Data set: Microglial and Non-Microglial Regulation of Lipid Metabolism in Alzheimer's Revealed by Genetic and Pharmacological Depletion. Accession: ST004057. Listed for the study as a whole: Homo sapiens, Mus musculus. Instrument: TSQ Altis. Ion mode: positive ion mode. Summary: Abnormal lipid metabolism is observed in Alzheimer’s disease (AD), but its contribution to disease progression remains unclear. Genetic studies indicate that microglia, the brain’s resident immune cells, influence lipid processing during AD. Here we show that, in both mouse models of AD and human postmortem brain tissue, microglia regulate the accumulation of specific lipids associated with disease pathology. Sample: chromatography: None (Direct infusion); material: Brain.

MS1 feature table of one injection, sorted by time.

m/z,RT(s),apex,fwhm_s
971.4,29,4.9e5,7
609.0,29,4.7e5,6
978.8,29,4.2e5,9
949.2,29,3.7e5,5
939.3,29,3.5e5,16
892.7,29,7.8e5,5
831.5,29,5.4e5,27
981.7,29,5.3e5,4
859.0,29,4.8e5,6
837.4,30,7.1e5,6
998.5,30,7.0e5,6
883.1,30,5.6e5,3
891.3,30,5.0e5,3
963.1,30,4.9e5,5
846.7,30,4.4e5,3
952.2,30,3.6e5,4
987.0,30,3.5e5,5
580.3,30,6.3e5,16
905.2,30,4.9e5,5
955.1,30,4.4e5,10
728.7,30,4.0e5,4
976.1,30,3.6e5,8
988.6,31,8.8e5,3
539.0,31,8.5e5,4
987.8,31,5.9e5,7
906.4,31,4.7e5,5
944.0,31,4.1e5,4
974.1,31,3.7e5,5
851.6,31,5.4e5,28
909.9,31,4.3e5,4
537.2,32,3.4e6,3
744.5,32,6.8e5,28
555.0,32,6.7e5,5
954.5,32,5.9e5,31
831.1,32,5.8e5,3
864.7,32,5.0e5,3
877.0,32,4.1e5,11
827.0,32,3.9e5,7
936.3,32,3.7e5,10
760.5,32,2.7e6,2
